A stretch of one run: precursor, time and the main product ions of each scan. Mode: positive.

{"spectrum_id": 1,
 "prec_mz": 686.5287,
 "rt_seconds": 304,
 "mzs": [184.072, 391.285, 474.482, 514.456, 638.448, 639.464, 645.317, 656.983, 669.414, 675.541, 686.524],
 "intensities": [0.342, 0.037, 0.029, 0.175, 0.224, 0.117, 0.112, 0.027, 0.041, 1.000, 0.229]}

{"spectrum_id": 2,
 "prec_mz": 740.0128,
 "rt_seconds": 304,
 "mzs": [88.115, 514.462, 616.407, 617.410, 638.455, 639.437, 681.570, 697.523, 698.499, 698.530, 719.487, 722.515, 740.004],
 "intensities": [0.038, 0.135, 0.058, 0.092, 0.349, 0.035, 0.029, 1.000, 0.071, 0.094, 0.037, 0.073, 0.145]}

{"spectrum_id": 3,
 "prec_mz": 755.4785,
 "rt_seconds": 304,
 "mzs": [102.128, 365.138, 514.458, 572.493, 638.446, 697.522, 755.482],
 "intensities": [0.028, 0.028, 0.139, 0.019, 0.176, 0.631, 1.000]}

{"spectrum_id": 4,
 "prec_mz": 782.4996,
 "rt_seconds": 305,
 "mzs": [184.069, 514.460, 638.450, 697.521, 764.547, 782.498],
 "intensities": [0.022, 0.081, 0.271, 0.838, 0.035, 1.000]}

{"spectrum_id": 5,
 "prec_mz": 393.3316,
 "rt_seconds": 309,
 "mzs": [57.073, 71.088, 72.092, 113.133, 114.134, 149.022, 150.026, 151.027, 167.033, 168.035, 169.038, 263.153, 280.158, 281.163],
 "intensities": [0.038, 0.036, 0.025, 0.046, 0.034, 1.000, 0.953, 0.655, 0.105, 0.150, 0.109, 0.046, 0.095, 0.108]}

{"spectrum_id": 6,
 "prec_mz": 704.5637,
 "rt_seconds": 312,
 "mzs": [184.073, 185.076, 186.077, 187.079, 686.557, 701.560, 704.566],
 "intensities": [0.235, 0.109, 0.087, 0.013, 0.010, 0.010, 1.000]}

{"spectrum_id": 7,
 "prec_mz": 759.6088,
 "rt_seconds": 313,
 "mzs": [184.073, 701.556, 759.608],
 "intensities": [0.236, 1.000, 0.186]}

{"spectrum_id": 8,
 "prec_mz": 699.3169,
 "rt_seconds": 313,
 "mzs": [184.076, 639.172, 640.431],
 "intensities": [1.000, 0.440, 0.587]}

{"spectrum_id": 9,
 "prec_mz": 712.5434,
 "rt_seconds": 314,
 "mzs": [184.072, 500.477, 518.503, 540.475, 664.462, 665.470, 695.501, 701.556, 702.556, 712.536],
 "intensities": [0.316, 0.031, 0.021, 0.238, 0.301, 0.021, 0.027, 1.000, 0.053, 0.370]}

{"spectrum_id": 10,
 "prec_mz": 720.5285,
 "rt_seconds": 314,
 "mzs": [100.113, 184.074, 185.077, 280.260, 346.016, 461.789, 500.480, 501.481, 518.491, 519.499, 621.327, 621.361, 690.992, 720.530],
 "intensities": [0.009, 0.036, 0.008, 0.016, 0.010, 0.013, 0.058, 0.008, 0.057, 0.007, 0.017, 0.016, 0.052, 1.000]}

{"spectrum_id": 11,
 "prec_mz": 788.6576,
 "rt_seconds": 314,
 "mzs": [184.073, 701.556, 723.530, 724.553, 788.654],
 "intensities": [0.259, 1.000, 0.036, 0.028, 0.087]}

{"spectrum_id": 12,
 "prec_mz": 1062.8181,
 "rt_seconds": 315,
 "mzs": [184.071, 664.434, 664.484, 701.557, 723.498, 723.535, 724.541, 822.489, 1062.809],
 "intensities": [0.145, 0.036, 0.048, 1.000, 0.063, 0.843, 0.204, 0.054, 0.867]}

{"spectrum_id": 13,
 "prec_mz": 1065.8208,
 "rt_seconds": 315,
 "mzs": [648.485, 664.455, 665.450, 675.428, 675.458, 707.552, 723.536, 723.581, 724.533, 724.565, 822.503, 823.505, 1048.661, 1065.822],
 "intensities": [0.153, 0.070, 0.042, 0.099, 0.085, 0.285, 1.000, 0.044, 0.257, 0.029, 0.094, 0.063, 0.053, 0.998]}

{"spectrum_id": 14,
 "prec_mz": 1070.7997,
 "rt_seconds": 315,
 "mzs": [621.332, 665.475, 679.357, 679.409, 680.357, 680.383, 680.413, 720.524, 720.542, 723.544, 724.527, 1010.572, 1050.016, 1070.803],
 "intensities": [0.012, 0.008, 0.029, 0.017, 0.009, 0.033, 0.019, 0.044, 0.020, 0.064, 0.012, 0.012, 0.012, 1.000]}

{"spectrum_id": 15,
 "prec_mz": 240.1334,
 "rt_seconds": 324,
 "mzs": [84.081, 85.041, 88.116, 127.086, 153.104, 156.076, 180.978, 195.126, 198.080, 198.095, 198.126, 223.116, 223.164, 240.135],
 "intensities": [0.047, 0.231, 0.049, 0.526, 0.038, 0.026, 0.043, 0.037, 0.043, 0.088, 0.042, 0.063, 0.028, 1.000]}

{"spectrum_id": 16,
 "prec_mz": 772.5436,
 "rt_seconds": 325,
 "mzs": [184.073, 496.332, 529.468, 653.462, 689.554, 711.534, 712.544, 770.062, 772.545],
 "intensities": [0.125, 0.011, 0.007, 0.020, 0.006, 0.014, 0.120, 0.005, 1.000]}

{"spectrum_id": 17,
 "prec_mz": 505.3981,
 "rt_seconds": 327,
 "mzs": [59.063, 115.087, 117.034, 149.021, 371.318, 470.377, 473.398, 503.824, 505.399],
 "intensities": [0.460, 0.030, 0.009, 0.032, 0.091, 0.093, 0.028, 0.019, 1.000]}

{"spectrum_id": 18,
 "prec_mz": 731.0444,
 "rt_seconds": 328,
 "mzs": [124.999, 184.073, 185.076, 729.194],
 "intensities": [0.023, 1.000, 0.079, 0.026]}

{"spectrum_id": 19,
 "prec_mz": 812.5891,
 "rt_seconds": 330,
 "mzs": [184.073, 752.516, 754.535, 812.582],
 "intensities": [0.118, 0.107, 1.000, 0.359]}

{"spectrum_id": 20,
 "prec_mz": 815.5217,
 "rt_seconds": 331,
 "mzs": [184.073, 219.174, 233.190, 362.170, 609.259, 742.461, 753.525, 757.539, 798.533],
 "intensities": [0.043, 1.000, 0.405, 0.044, 0.024, 0.032, 0.022, 0.046, 0.250]}

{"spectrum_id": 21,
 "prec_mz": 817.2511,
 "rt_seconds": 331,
 "mzs": [179.106, 184.074, 219.173, 318.181, 470.226, 526.289, 576.266, 582.351, 632.323, 688.395, 730.533, 744.462, 800.519, 817.253],
 "intensities": [0.225, 0.102, 0.508, 0.043, 0.115, 0.059, 0.041, 0.076, 0.063, 0.074, 1.000, 0.095, 0.424, 0.285]}

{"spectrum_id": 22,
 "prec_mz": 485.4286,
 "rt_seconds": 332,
 "mzs": [59.063, 88.111, 102.133, 450.460, 452.361, 467.335, 467.367, 468.272, 468.468, 485.432],
 "intensities": [0.305, 0.023, 0.020, 0.009, 0.018, 0.018, 0.009, 0.013, 0.027, 1.000]}

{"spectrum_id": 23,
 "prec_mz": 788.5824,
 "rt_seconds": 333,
 "mzs": [184.073, 599.506, 730.534, 753.523, 771.519, 788.582],
 "intensities": [0.159, 0.120, 1.000, 0.025, 0.051, 0.661]}

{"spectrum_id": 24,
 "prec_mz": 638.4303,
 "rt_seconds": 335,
 "mzs": [88.114, 223.053, 279.114, 335.175, 453.124, 509.183, 565.245, 621.308, 636.403, 638.431],
 "intensities": [0.282, 0.008, 0.009, 0.011, 0.017, 0.071, 0.057, 0.326, 0.008, 1.000]}

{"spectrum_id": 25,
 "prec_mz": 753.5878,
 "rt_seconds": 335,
 "mzs": [125.001, 146.981, 184.072, 547.471, 548.471, 548.489, 569.449, 569.486, 570.459, 694.447, 735.579, 736.462, 751.083, 753.583],
 "intensities": [0.012, 0.028, 0.302, 0.022, 0.022, 0.019, 0.028, 0.010, 0.112, 0.178, 0.022, 0.013, 0.009, 1.000]}

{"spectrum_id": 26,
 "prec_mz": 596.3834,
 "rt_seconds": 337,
 "mzs": [88.112, 383.126, 383.148, 439.201, 439.227, 495.241, 495.261, 495.282, 551.308, 551.335, 561.456, 579.448, 579.492, 596.387],
 "intensities": [0.033, 0.023, 0.114, 0.368, 0.024, 0.025, 0.189, 0.013, 0.041, 0.253, 0.014, 0.056, 0.028, 1.000]}

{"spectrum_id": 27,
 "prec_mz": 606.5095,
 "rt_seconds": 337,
 "mzs": [88.113, 489.402, 589.495, 606.507],
 "intensities": [0.386, 0.056, 0.185, 1.000]}

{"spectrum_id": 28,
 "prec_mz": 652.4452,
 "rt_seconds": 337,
 "mzs": [60.086, 101.112, 102.129, 133.086, 262.108, 429.182, 551.324, 617.518, 635.360, 652.444],
 "intensities": [0.012, 0.008, 0.332, 0.009, 0.025, 0.027, 0.024, 0.013, 0.187, 1.000]}

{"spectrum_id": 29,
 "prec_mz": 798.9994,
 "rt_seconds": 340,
 "mzs": [149.022, 167.033, 184.072, 261.145, 279.152, 279.169, 391.280, 408.426, 778.534, 778.546],
 "intensities": [0.434, 0.095, 0.528, 0.281, 0.122, 0.061, 1.000, 0.111, 0.153, 0.255]}

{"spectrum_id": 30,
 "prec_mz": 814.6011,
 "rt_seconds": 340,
 "mzs": [184.073, 631.467, 755.458, 756.549],
 "intensities": [0.107, 0.075, 0.081, 1.000]}

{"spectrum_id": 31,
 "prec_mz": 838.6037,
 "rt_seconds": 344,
 "mzs": [184.073, 780.550, 838.602],
 "intensities": [0.104, 1.000, 0.228]}

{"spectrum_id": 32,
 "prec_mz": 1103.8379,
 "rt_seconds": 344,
 "mzs": [184.073, 542.495, 543.488, 666.479, 667.468, 703.566, 725.552, 726.549, 778.524, 779.535, 779.555, 780.544, 802.505, 802.560],
 "intensities": [0.083, 0.025, 0.031, 0.139, 0.036, 0.336, 1.000, 0.345, 0.060, 0.027, 0.033, 0.063, 0.055, 0.044]}

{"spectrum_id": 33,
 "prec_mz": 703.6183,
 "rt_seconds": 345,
 "mzs": [86.098, 104.108, 125.000, 166.062, 184.072, 184.857, 184.962, 185.064, 185.167, 502.496, 626.486, 685.560, 701.328],
 "intensities": [0.047, 0.021, 0.112, 0.022, 1.000, 0.091, 0.054, 0.071, 0.059, 0.022, 0.021, 0.245, 0.104]}

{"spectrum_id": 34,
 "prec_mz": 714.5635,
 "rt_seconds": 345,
 "mzs": [184.073, 542.489, 543.491, 573.490, 666.477, 667.486, 703.572, 704.572, 714.555],
 "intensities": [0.316, 0.203, 0.022, 0.025, 0.370, 0.023, 1.000, 0.094, 0.175]}

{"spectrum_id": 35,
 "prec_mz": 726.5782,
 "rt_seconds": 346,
 "mzs": [542.489, 543.492, 666.480, 667.484, 724.249],
 "intensities": [0.093, 0.555, 0.104, 1.000, 0.021]}

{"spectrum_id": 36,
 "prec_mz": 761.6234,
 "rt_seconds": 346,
 "mzs": [184.073, 703.571, 761.622],
 "intensities": [0.241, 1.000, 0.187]}

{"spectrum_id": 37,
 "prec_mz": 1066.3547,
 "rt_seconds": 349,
 "mzs": [184.073, 542.491, 666.477, 667.483, 703.568, 704.571, 725.552, 726.553, 782.566],
 "intensities": [0.189, 0.028, 0.091, 0.021, 1.000, 0.522, 0.526, 0.287, 0.050]}

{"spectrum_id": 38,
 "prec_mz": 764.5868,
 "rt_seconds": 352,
 "mzs": [184.073, 623.499, 706.534, 725.550, 751.568, 756.547],
 "intensities": [0.311, 0.142, 1.000, 0.027, 0.025, 0.068]}

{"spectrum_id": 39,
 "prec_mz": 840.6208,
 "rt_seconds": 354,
 "mzs": [184.072, 657.482, 781.474, 782.564],
 "intensities": [0.124, 0.028, 0.028, 1.000]}

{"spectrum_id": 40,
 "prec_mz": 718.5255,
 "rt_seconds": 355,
 "mzs": [184.073, 185.076, 264.267, 265.271, 266.275, 508.496, 518.481, 519.497, 520.498, 536.499, 537.506, 538.508, 700.556],
 "intensities": [1.000, 0.138, 0.045, 0.059, 0.028, 0.022, 0.023, 0.037, 0.143, 0.025, 0.061, 0.132, 0.693]}

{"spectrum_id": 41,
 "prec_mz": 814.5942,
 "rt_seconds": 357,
 "mzs": [184.073, 627.536, 673.518, 754.530, 756.548],
 "intensities": [0.821, 0.098, 0.305, 0.149, 1.000]}

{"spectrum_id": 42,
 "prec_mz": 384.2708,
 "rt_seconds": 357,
 "mzs": [104.106, 118.920, 162.946, 184.073, 222.019, 255.126, 262.251, 264.261, 264.275, 266.154, 280.160, 369.254, 375.266, 384.271],
 "intensities": [0.013, 0.019, 0.199, 0.021, 0.043, 0.030, 0.096, 0.017, 0.016, 0.024, 0.020, 0.019, 0.213, 1.000]}

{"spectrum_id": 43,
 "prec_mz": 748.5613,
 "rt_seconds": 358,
 "mzs": [184.072, 384.266, 386.288, 475.802, 528.516, 546.522, 607.496, 690.530, 708.447, 719.016, 719.041, 719.519, 741.581, 748.558],
 "intensities": [0.029, 0.007, 0.007, 0.013, 0.029, 0.071, 0.009, 0.007, 0.035, 0.021, 0.021, 0.008, 0.008, 1.000]}

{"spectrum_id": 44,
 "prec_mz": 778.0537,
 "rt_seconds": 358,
 "mzs": [184.073, 544.501, 645.488, 668.489, 692.494, 719.448, 725.552, 726.562, 727.565, 732.548, 745.466, 751.569, 769.454, 778.051],
 "intensities": [0.303, 0.120, 0.163, 0.302, 0.114, 0.104, 0.122, 0.084, 1.000, 0.705, 0.080, 0.266, 0.116, 0.499]}

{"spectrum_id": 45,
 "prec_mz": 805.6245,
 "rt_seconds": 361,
 "mzs": [124.999, 184.073, 414.266, 622.490, 645.463, 746.477, 769.487, 782.569, 787.614, 805.616],
 "intensities": [0.006, 0.259, 0.008, 0.017, 0.005, 0.025, 0.008, 0.022, 0.007, 1.000]}

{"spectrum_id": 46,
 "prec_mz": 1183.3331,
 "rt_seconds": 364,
 "mzs": [184.075, 717.588, 718.591, 739.573, 754.532, 780.553, 782.570, 804.548, 805.571, 806.551, 806.573, 828.544, 829.544, 1183.320],
 "intensities": [0.057, 0.165, 0.097, 0.055, 0.071, 0.133, 0.098, 0.237, 0.045, 0.052, 0.112, 0.183, 0.095, 1.000]}

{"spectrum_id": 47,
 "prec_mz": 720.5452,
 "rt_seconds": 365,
 "mzs": [125.000, 184.073, 185.076, 186.077, 187.080, 702.587, 718.296],
 "intensities": [0.022, 1.000, 0.367, 0.293, 0.042, 0.046, 0.025]}

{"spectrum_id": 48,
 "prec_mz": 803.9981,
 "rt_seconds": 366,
 "mzs": [146.980, 184.073, 185.075, 313.271, 599.498, 621.480, 745.473, 758.565, 782.570, 783.568, 784.579, 801.986],
 "intensities": [0.035, 0.374, 0.034, 0.021, 0.075, 0.929, 1.000, 0.214, 0.512, 0.455, 0.206, 0.035]}

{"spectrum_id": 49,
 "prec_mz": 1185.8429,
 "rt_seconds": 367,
 "mzs": [184.074, 745.476, 747.466, 758.566, 782.569, 783.572, 784.541, 784.577, 785.578, 804.550, 805.554, 806.561, 807.560, 1185.843],
 "intensities": [0.161, 0.075, 0.065, 0.099, 0.734, 0.733, 0.057, 0.255, 0.106, 0.736, 1.000, 0.718, 0.223, 0.993]}

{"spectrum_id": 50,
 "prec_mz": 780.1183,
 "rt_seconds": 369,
 "mzs": [184.073, 185.076, 575.499, 597.483, 721.473, 758.563, 759.567, 760.570],
 "intensities": [0.458, 0.062, 0.026, 0.099, 0.121, 0.628, 1.000, 0.522]}

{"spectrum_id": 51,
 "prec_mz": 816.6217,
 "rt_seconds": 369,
 "mzs": [184.073, 758.565],
 "intensities": [0.143, 1.000]}

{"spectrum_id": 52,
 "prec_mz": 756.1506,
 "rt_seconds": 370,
 "mzs": [124.998, 184.073, 185.076, 575.506],
 "intensities": [0.039, 1.000, 0.083, 0.029]}

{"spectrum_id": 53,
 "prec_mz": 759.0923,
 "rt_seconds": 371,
 "mzs": [86.099, 125.001, 184.073, 185.075, 496.338, 756.143],
 "intensities": [0.040, 0.085, 1.000, 0.050, 0.025, 0.034]}

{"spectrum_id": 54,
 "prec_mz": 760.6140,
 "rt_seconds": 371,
 "mzs": [86.098, 125.000, 184.073, 185.076, 186.077, 497.341, 498.345, 758.144],
 "intensities": [0.032, 0.077, 1.000, 0.586, 0.348, 0.022, 0.022, 0.115]}

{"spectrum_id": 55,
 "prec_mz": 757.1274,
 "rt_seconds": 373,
 "mzs": [125.002, 184.073, 185.076, 575.500, 722.486, 732.543, 732.577, 733.558, 754.538, 755.533],
 "intensities": [0.068, 1.000, 0.187, 0.089, 0.043, 0.086, 0.052, 0.057, 0.162, 0.160]}

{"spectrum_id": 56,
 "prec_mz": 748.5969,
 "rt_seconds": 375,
 "mzs": [184.074, 185.078, 186.078, 361.274, 388.261, 484.284, 607.507, 730.520, 746.188],
 "intensities": [1.000, 0.285, 0.104, 0.997, 0.663, 0.105, 0.491, 0.050, 0.040]}

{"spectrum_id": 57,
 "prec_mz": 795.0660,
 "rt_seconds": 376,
 "mzs": [184.073, 747.502, 758.568, 759.562, 780.554, 781.555, 782.575, 783.574, 784.582, 785.585, 786.591, 787.593, 788.598, 795.061],
 "intensities": [0.535, 0.090, 0.161, 0.130, 0.237, 0.162, 0.125, 0.107, 1.000, 0.924, 0.954, 0.792, 0.170, 0.122]}

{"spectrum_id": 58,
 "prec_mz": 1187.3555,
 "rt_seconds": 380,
 "mzs": [184.073, 623.494, 747.487, 782.562, 784.580, 785.587, 806.563, 807.566, 808.581, 1187.355],
 "intensities": [0.044, 0.024, 0.069, 0.033, 0.702, 0.087, 1.000, 0.116, 0.039, 0.387]}

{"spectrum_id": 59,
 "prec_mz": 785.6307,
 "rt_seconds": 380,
 "mzs": [86.098, 125.000, 184.072, 184.857, 184.961, 185.074, 496.337, 497.342, 602.520, 783.079],
 "intensities": [0.045, 0.108, 1.000, 0.041, 0.060, 0.399, 0.032, 0.040, 0.027, 0.227]}

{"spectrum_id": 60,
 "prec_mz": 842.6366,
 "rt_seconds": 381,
 "mzs": [184.073, 784.581, 842.633],
 "intensities": [0.114, 1.000, 0.258]}

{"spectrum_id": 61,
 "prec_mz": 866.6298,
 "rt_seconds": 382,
 "mzs": [184.073, 606.551, 808.582, 866.617],
 "intensities": [0.109, 0.073, 1.000, 0.360]}

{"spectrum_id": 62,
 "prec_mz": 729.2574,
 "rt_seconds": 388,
 "mzs": [184.073, 588.498, 711.581],
 "intensities": [1.000, 0.049, 0.036]}

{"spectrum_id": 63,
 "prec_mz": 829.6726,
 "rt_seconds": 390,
 "mzs": [184.073, 601.517, 742.570, 770.570, 771.596, 829.674],
 "intensities": [0.266, 0.024, 0.864, 0.051, 0.130, 1.000]}

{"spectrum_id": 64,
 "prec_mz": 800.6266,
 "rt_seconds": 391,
 "mzs": [184.074, 185.077, 186.080, 731.492, 741.476, 742.575, 760.591, 761.589, 768.585, 769.591, 773.525, 773.586, 782.575, 790.575],
 "intensities": [0.561, 0.106, 0.038, 0.060, 0.039, 1.000, 0.044, 0.028, 0.230, 0.033, 0.026, 0.038, 0.037, 0.196]}

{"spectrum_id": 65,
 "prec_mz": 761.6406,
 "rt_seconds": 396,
 "mzs": [86.099, 125.000, 184.073, 184.857, 184.962, 185.075, 496.339, 497.342, 505.345, 578.518, 759.156],
 "intensities": [0.048, 0.113, 1.000, 0.049, 0.062, 0.390, 0.032, 0.046, 0.022, 0.030, 0.205]}

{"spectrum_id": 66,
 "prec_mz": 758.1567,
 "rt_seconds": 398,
 "mzs": [125.000, 184.073, 185.076],
 "intensities": [0.023, 1.000, 0.064]}

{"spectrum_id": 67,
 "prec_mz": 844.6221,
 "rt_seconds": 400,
 "mzs": [184.073, 761.587, 786.597, 834.597, 835.597, 836.603, 837.613, 844.626],
 "intensities": [0.183, 0.040, 1.000, 0.077, 0.143, 0.144, 0.064, 0.719]}

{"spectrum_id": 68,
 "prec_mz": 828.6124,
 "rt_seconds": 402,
 "mzs": [184.073, 769.475, 769.513, 770.597, 772.581, 828.608],
 "intensities": [0.123, 0.006, 0.015, 0.228, 0.015, 1.000]}

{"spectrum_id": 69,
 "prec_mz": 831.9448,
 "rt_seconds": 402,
 "mzs": [184.073, 185.075, 648.559, 649.514, 744.578, 772.490, 773.503, 773.625, 786.579, 786.610, 805.597, 810.599, 811.601, 812.603],
 "intensities": [0.603, 0.041, 0.038, 0.098, 0.050, 0.028, 0.138, 0.029, 0.052, 0.093, 0.034, 1.000, 0.920, 0.388]}

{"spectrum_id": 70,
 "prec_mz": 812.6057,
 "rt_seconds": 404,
 "mzs": [86.098, 125.000, 184.072, 185.075, 186.077, 810.008, 812.601],
 "intensities": [0.005, 0.013, 0.191, 0.103, 0.053, 0.024, 1.000]}

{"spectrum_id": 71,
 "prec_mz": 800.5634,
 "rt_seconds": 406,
 "mzs": [184.073, 185.074, 186.079, 196.075, 198.086, 385.271, 416.275, 416.294, 659.527, 772.613, 782.554, 786.587, 788.626, 800.565],
 "intensities": [0.296, 0.063, 0.035, 0.032, 0.083, 0.269, 0.037, 0.188, 0.072, 0.030, 0.052, 0.037, 0.045, 1.000]}

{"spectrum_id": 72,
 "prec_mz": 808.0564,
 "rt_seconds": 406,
 "mzs": [184.073, 185.076, 625.516, 749.506, 786.597, 787.601, 788.605],
 "intensities": [0.375, 0.047, 0.069, 0.094, 0.678, 1.000, 0.521]}

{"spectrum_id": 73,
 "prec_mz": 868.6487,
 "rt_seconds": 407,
 "mzs": [184.072, 810.596, 868.646],
 "intensities": [0.102, 1.000, 0.248]}

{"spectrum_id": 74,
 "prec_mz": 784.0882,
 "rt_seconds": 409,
 "mzs": [125.001, 184.073, 185.076],
 "intensities": [0.029, 1.000, 0.087]}

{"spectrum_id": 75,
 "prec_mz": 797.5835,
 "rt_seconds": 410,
 "mzs": [184.074, 185.077, 625.514, 628.536, 749.505, 786.596, 787.602, 795.075],
 "intensities": [1.000, 0.157, 0.062, 0.031, 0.091, 0.744, 0.065, 0.032]}

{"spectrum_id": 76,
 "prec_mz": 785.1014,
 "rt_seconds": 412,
 "mzs": [125.001, 184.073, 185.077, 186.079, 604.539, 760.577, 761.593, 766.602, 773.525, 774.596, 782.570, 783.564],
 "intensities": [0.023, 1.000, 0.092, 0.021, 0.021, 0.127, 0.135, 0.027, 0.026, 0.024, 0.057, 0.083]}

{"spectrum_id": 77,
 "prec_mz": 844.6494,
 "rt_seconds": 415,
 "mzs": [184.073, 786.597],
 "intensities": [0.162, 1.000]}

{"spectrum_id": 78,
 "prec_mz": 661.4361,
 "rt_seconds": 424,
 "mzs": [264.270, 437.196, 493.248, 549.314, 549.364, 605.376, 661.437],
 "intensities": [0.005, 0.011, 0.051, 0.110, 0.012, 0.232, 1.000]}

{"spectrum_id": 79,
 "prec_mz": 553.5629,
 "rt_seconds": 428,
 "mzs": [252.267, 253.272, 264.268, 265.272, 282.279, 283.282, 505.515, 517.517, 535.526],
 "intensities": [0.046, 0.039, 0.443, 0.455, 0.062, 0.069, 0.038, 0.142, 1.000]}

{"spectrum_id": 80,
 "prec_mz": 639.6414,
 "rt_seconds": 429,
 "mzs": [88.113, 252.267, 264.264, 264.273, 283.261, 510.188, 534.525, 552.543, 566.244, 622.311, 622.329, 639.635],
 "intensities": [0.261, 0.017, 0.009, 0.021, 0.012, 0.046, 0.133, 0.041, 0.038, 0.097, 0.030, 1.000]}

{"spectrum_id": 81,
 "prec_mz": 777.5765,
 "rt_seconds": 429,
 "mzs": [184.073, 307.310, 385.273, 386.276, 392.290, 393.299, 508.289, 509.262, 509.292, 636.538, 734.517, 743.514, 759.533, 775.102],
 "intensities": [0.339, 0.047, 0.916, 1.000, 0.538, 0.475, 0.042, 0.076, 0.053, 0.579, 0.079, 0.044, 0.095, 0.056]}

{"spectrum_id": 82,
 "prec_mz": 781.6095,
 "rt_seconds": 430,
 "mzs": [184.070, 576.527, 598.549, 612.551, 638.563, 639.560, 640.568, 708.451, 722.541, 764.503, 764.548, 774.530, 779.073, 781.608],
 "intensities": [0.014, 0.009, 0.048, 0.010, 0.019, 0.021, 0.175, 0.009, 0.146, 0.016, 0.008, 0.022, 0.013, 1.000]}

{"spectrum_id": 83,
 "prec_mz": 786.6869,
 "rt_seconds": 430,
 "mzs": [125.000, 184.073, 185.076, 768.644, 784.138],
 "intensities": [0.032, 1.000, 0.278, 0.098, 0.044]}

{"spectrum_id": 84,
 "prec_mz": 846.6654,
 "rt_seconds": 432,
 "mzs": [184.073, 788.614],
 "intensities": [0.142, 1.000]}

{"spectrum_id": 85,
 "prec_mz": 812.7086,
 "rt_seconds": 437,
 "mzs": [125.000, 184.073, 185.076, 794.659, 810.070],
 "intensities": [0.043, 1.000, 0.351, 0.151, 0.072]}

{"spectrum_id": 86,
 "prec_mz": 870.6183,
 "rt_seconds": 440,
 "mzs": [184.073, 687.562, 811.559, 811.664, 812.656],
 "intensities": [0.132, 0.045, 0.219, 0.049, 1.000]}

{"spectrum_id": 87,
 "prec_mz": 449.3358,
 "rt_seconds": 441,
 "mzs": [59.064, 419.311, 419.815, 449.338],
 "intensities": [0.716, 0.110, 0.016, 1.000]}

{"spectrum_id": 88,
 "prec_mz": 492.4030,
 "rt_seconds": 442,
 "mzs": [60.084, 101.106, 102.129, 307.114, 363.177, 391.283, 419.234, 475.301, 492.400],
 "intensities": [0.020, 0.033, 1.000, 0.040, 0.082, 0.023, 0.053, 0.106, 0.534]}

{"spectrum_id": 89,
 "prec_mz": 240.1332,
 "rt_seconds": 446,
 "mzs": [84.084, 85.042, 88.115, 127.087, 149.022, 155.119, 156.075, 157.098, 164.078, 181.095, 198.088, 198.124, 223.111, 240.136],
 "intensities": [0.037, 0.285, 0.032, 0.619, 0.045, 0.049, 0.024, 0.033, 0.049, 0.031, 0.084, 0.037, 0.025, 1.000]}

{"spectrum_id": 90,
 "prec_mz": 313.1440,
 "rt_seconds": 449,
 "mzs": [59.062, 88.114, 91.055, 102.129, 149.023, 149.047, 205.083, 212.134, 239.070, 296.158, 313.147],
 "intensities": [0.047, 0.046, 0.633, 0.025, 1.000, 0.034, 0.447, 0.027, 0.024, 0.053, 0.565]}

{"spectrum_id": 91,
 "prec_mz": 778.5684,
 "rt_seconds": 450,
 "mzs": [184.070, 361.272, 387.288, 392.295, 418.310, 473.320, 510.292, 579.531, 637.561, 719.564, 735.531, 743.625, 761.635, 778.565],
 "intensities": [0.015, 0.010, 0.137, 0.079, 0.013, 0.019, 0.010, 0.018, 0.057, 0.010, 0.009, 0.068, 0.010, 1.000]}

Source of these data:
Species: Homo sapiens
Study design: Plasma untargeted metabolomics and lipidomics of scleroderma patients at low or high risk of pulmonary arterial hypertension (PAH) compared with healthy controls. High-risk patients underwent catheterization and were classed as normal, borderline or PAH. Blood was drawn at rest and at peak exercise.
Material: plasma
Method: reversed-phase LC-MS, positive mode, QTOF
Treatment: peak exercise
Clinical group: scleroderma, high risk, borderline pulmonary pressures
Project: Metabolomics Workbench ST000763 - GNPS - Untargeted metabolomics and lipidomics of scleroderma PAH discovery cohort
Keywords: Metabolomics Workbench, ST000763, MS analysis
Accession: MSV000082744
